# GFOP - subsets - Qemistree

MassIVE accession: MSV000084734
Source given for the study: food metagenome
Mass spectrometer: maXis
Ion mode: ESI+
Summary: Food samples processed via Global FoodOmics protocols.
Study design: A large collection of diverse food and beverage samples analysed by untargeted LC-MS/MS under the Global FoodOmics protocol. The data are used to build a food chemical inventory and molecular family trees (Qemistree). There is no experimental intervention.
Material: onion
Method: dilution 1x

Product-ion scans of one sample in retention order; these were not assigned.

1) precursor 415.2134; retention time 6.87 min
105.0697 <5> 113.0033 <7> 113.0434 <17> 133.0649 <100> 134.0675 <9> 145.0149 <10>

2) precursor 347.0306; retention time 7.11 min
73.0118 <8> 87.0819 <6> 103.9743 <5> 104.9832 <72> 105.9885 <15> 106.9807 <9> 106.9986 <28> 113.0425 <14> 114.0483 <4> 115.0587 <5> 136.9543 <100> 137.9552 <7> 138.9545 <6> 145.0127 <11> 146.0213 <14> 147.0297 <34> 168.9275 <38> 170.9209 <4> 226.9686 <8>

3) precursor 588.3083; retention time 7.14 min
113.0434 <5> 136.9557 <12> 147.0290 <6> 168.9279 <8> 186.9375 <4> 210.9754 <4> 242.2844 <100> 243.2871 <20>

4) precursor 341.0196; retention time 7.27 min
97.0677 <5> 101.0436 <8> 104.9827 <5> 105.0337 <30> 112.0328 <8> 113.0426 <100> 114.0472 <9> 129.0389 <7> 130.0440 <8> 136.9577 <4> 142.9972 <10> 144.0077 <7> 145.0155 <6> 163.0741 <29>

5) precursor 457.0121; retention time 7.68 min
91.0547 <6> 175.0891 <15> 413.3144 <7> 414.3201 <4> 455.2134 <4> 455.2799 <100>

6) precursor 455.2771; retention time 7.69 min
91.0548 <7> 153.0350 <4> 175.0855 <15> 185.0072 <2> 395.3090 <5> 413.3177 <13> 414.3214 <3> 455.2770 <100>

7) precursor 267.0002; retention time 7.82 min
71.0869 <50> 85.1023 <79> 103.9762 <38> 136.9533 <100>

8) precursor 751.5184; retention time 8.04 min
133.0857 <2> 291.2339 <2> 337.1113 <2> 493.3892 <5> 576.5115 <3> 577.5174 <2> 751.5200 <100>

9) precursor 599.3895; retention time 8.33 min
596.3754 <7> 599.3896 <100>

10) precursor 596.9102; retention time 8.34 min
333.1791 <92> 377.2151 <100>

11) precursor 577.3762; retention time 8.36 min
113.0408 <4> 133.0873 <5> 377.2180 <3> 574.3705 <5> 575.4960 <6> 577.3755 <100>

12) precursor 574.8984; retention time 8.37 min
113.0447 <72> 133.0875 <92> 333.1892 <100> 519.2606 <72>

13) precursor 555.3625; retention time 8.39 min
133.0849 <5> 248.9479 <11> 289.1590 <4> 552.3550 <5> 552.8563 <4> 555.3617 <100>

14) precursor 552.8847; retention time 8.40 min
89.0617 <62> 133.0853 <100> 279.2028 <72> 551.3666 <56>

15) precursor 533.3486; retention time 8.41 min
89.0591 <4> 113.0409 <5> 307.1055 <3> 333.1830 <7> 363.1743 <8> 377.2122 <4> 497.2873 <4> 530.3334 <7> 533.3480 <100>

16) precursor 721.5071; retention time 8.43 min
551.5054 <12> 552.4958 <4> 597.4812 <3> 721.5095 <100>

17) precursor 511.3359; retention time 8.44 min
89.0622 <4> 133.0877 <7> 307.1115 <4> 333.1857 <5> 508.3308 <5> 508.5850 <11> 508.8276 <6> 509.5911 <7> 511.3342 <100>

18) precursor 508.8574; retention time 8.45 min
133.0845 <100> 289.1629 <75> 333.1933 <83>

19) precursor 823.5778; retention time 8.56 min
823.5764 <100>

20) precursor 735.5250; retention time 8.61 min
379.2829 <4> 380.2861 <1> 735.5239 <100>

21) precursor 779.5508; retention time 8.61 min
184.0738 <9> 365.1045 <4> 779.5544 <100>

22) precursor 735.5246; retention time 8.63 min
184.0726 <2> 337.1049 <3> 379.2761 <2> 733.5570 <2> 735.5265 <100>

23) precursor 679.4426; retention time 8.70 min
89.0596 <5> 177.1119 <6> 679.4445 <100>

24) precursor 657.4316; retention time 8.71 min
267.1238 <5> 323.1883 <4> 654.4260 <6> 657.4310 <100>

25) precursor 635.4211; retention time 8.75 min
133.0894 <3> 289.1643 <5> 386.9129 <3> 509.3955 <3> 548.9318 <4> 635.4186 <100>

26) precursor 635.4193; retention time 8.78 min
248.9532 <7> 313.8990 <4> 377.2140 <4> 548.9399 <4> 581.2459 <5> 632.8986 <3> 635.4164 <100>

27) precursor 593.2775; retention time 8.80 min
460.2273 <1> 461.2320 <3> 505.2224 <2> 533.2577 <15> 534.2591 <5> 565.2863 <1> 591.2695 <1> 591.3920 <28> 593.2782 <100>

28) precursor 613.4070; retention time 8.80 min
113.0427 <5> 131.0529 <2> 133.0885 <2> 194.9955 <2> 289.1629 <4> 333.1868 <5> 539.2432 <4> 613.4059 <100>

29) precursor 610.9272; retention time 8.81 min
113.0419 <100> 133.0853 <66> 377.2157 <81>

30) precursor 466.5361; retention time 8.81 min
303.0477 <13> 304.0546 <4> 341.3120 <4> 466.5378 <100>

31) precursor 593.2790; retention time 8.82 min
533.2536 <14> 534.2629 <5> 591.3922 <100> 593.2779 <72>

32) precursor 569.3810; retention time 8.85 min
89.0614 <1> 133.0879 <4> 136.9582 <2> 282.2821 <3> 289.1604 <2> 300.2901 <4> 333.1976 <2> 375.2043 <2> 377.2116 <2> 468.3852 <2> 566.3626 <3> 569.3788 <100>

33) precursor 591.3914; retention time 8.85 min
333.1842 <4> 493.3944 <6> 588.3810 <4> 591.3908 <100>

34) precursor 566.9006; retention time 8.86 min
113.0424 <55> 133.0872 <98> 144.0766 <46> 161.1175 <46> 177.1129 <39> 282.2791 <96> 300.2834 <54> 310.3111 <85> 333.1850 <100> 467.3766 <63>

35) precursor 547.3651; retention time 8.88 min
124.0801 <2> 133.0798 <2> 333.1926 <2> 396.3448 <2> 494.0127 <2> 544.0170 <2> 544.3607 <3> 545.4017 <2> 547.3652 <100>

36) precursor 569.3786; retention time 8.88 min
282.2875 <4> 289.1618 <3> 300.2888 <4> 312.3298 <3> 333.1888 <6> 419.2295 <3> 566.3998 <4> 569.3781 <100>

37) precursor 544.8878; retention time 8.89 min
89.0596 <31> 133.0863 <34> 289.1632 <46> 333.1852 <36> 377.2183 <35> 419.2226 <38> 543.3448 <100>

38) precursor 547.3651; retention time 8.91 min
131.0512 <2> 133.0824 <2> 144.0776 <2> 151.0968 <2> 289.1608 <2> 333.1882 <4> 375.1965 <2> 377.2157 <4> 396.3481 <6> 397.3545 <2> 544.3617 <2> 547.3651 <100>

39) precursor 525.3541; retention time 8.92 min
133.0845 <3> 177.1097 <3> 203.0513 <4> 333.1871 <3> 347.0988 <5> 365.1073 <8> 413.2833 <2> 419.2309 <3> 522.3444 <3> 522.5984 <9> 525.3527 <100>

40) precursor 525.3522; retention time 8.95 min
133.0876 <3> 185.0457 <2> 203.0525 <2> 225.0757 <3> 333.1935 <2> 347.0962 <2> 365.1061 <7> 381.3327 <3> 522.5919 <5> 523.3509 <2> 525.3518 <100>

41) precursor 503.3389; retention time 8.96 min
333.1914 <7> 377.2139 <3> 500.3065 <3> 500.8235 <3> 501.3360 <3> 503.3396 <100>

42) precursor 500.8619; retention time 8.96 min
133.0842 <78> 333.1860 <100> 377.2148 <94>

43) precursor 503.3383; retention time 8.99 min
365.1065 <8> 377.2190 <7> 503.3405 <100>

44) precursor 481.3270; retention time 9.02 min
480.5519 <19> 481.3231 <100> 481.5569 <12> 481.8252 <66>

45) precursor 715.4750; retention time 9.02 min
177.1146 <3> 333.1908 <5> 536.4693 <8> 575.5021 <5> 576.5048 <3> 589.5212 <9> 715.4743 <100>

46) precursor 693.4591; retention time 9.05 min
133.0846 <4> 177.1131 <4> 188.1057 <3> 268.2642 <2> 286.2723 <2> 288.1588 <2> 289.1603 <3> 333.1914 <3> 512.4694 <4> 575.5113 <3> 597.5019 <3> 693.4589 <100>

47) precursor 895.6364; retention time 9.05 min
89.0627 <1> 726.5165 <1> 895.6343 <100>

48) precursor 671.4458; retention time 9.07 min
95.0863 <2> 133.0903 <2> 144.0798 <3> 239.2376 <2> 575.5052 <8> 576.5126 <3> 668.4117 <2> 669.4483 <2> 671.4454 <100>

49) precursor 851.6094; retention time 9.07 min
589.5140 <2> 851.6096 <100>

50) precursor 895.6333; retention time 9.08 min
891.6964 <3> 895.6358 <100>

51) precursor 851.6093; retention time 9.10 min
575.5026 <1> 589.5143 <2> 590.5281 <1> 848.6589 <1> 851.6085 <100>

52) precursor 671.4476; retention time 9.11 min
234.2228 <6> 248.2399 <8> 263.2386 <5> 311.2898 <5> 333.1835 <6> 575.5019 <21> 576.5071 <10> 671.4448 <100>

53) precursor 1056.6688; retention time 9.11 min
262.2547 <6> 280.2642 <12> 298.2741 <5> 534.4919 <12> 552.4999 <68> 553.5028 <23> 554.4966 <4> 570.5110 <100> 571.5153 <38> 572.5161 <6>

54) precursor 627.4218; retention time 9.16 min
89.0602 <3> 117.0828 <3> 133.0840 <3> 289.1579 <3> 333.1949 <2> 389.2458 <2> 542.0150 <6> 560.0195 <2> 624.0350 <39> 624.3965 <3> 625.0359 <10> 627.4202 <100>

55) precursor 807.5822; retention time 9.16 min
804.0266 <3> 807.5817 <100>

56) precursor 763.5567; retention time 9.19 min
184.0737 <27> 185.0814 <2> 282.2827 <2> 318.3001 <2> 365.1342 <2> 396.3475 <2> 423.3465 <1> 430.3383 <1> 460.2850 <1> 575.5077 <1> 759.9926 <2> 760.5112 <2> 760.5795 <3> 760.9983 <1> 763.5568 <100>

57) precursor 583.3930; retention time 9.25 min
558.0234 <13> 583.3947 <100>

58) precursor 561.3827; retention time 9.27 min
203.0541 <3> 561.3810 <100>

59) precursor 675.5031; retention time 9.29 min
60.0471 <1> 239.2391 <2> 254.2493 <2> 263.2367 <2> 268.2656 <3> 272.2592 <4> 286.2744 <7> 287.2750 <1> 416.3181 <2> 494.4621 <3> 495.4626 <2> 575.5026 <11> 576.5107 <6> 577.5145 <2> 671.9442 <4> 672.4557 <2> 672.5955 <5> 673.5957 <3> 675.5045 <100>

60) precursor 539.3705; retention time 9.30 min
536.3522 <5> 537.5810 <3> 539.3682 <100>

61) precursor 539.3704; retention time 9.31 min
133.0842 <5> 539.3688 <100>

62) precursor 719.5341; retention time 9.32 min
109.1022 <5> 148.9930 <5> 258.2440 <7> 262.2527 <17> 263.2441 <9> 266.2480 <4> 280.2640 <29> 281.2698 <6> 284.2592 <4> 298.2769 <17> 300.2589 <5> 520.4713 <19> 521.4750 <8> 538.4845 <100> 539.4880 <33> 540.4944 <8> 551.5026 <5> 556.4971 <48> 557.4999 <19> 575.5110 <13> 576.5098 <8> 719.5289 <73>

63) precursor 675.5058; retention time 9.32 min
95.0863 <4> 109.0989 <3> 149.1307 <3> 239.2374 <3> 250.2565 <3> 254.2463 <3> 268.2673 <15> 286.2733 <6> 477.4422 <3> 494.4570 <39> 495.4615 <14> 496.4653 <5> 512.4638 <7> 513.4736 <3> 575.5035 <17> 576.5079 <11> 577.5091 <4> 671.9429 <14> 672.4500 <11> 672.5906 <8> 672.9496 <4> 675.5038 <100>
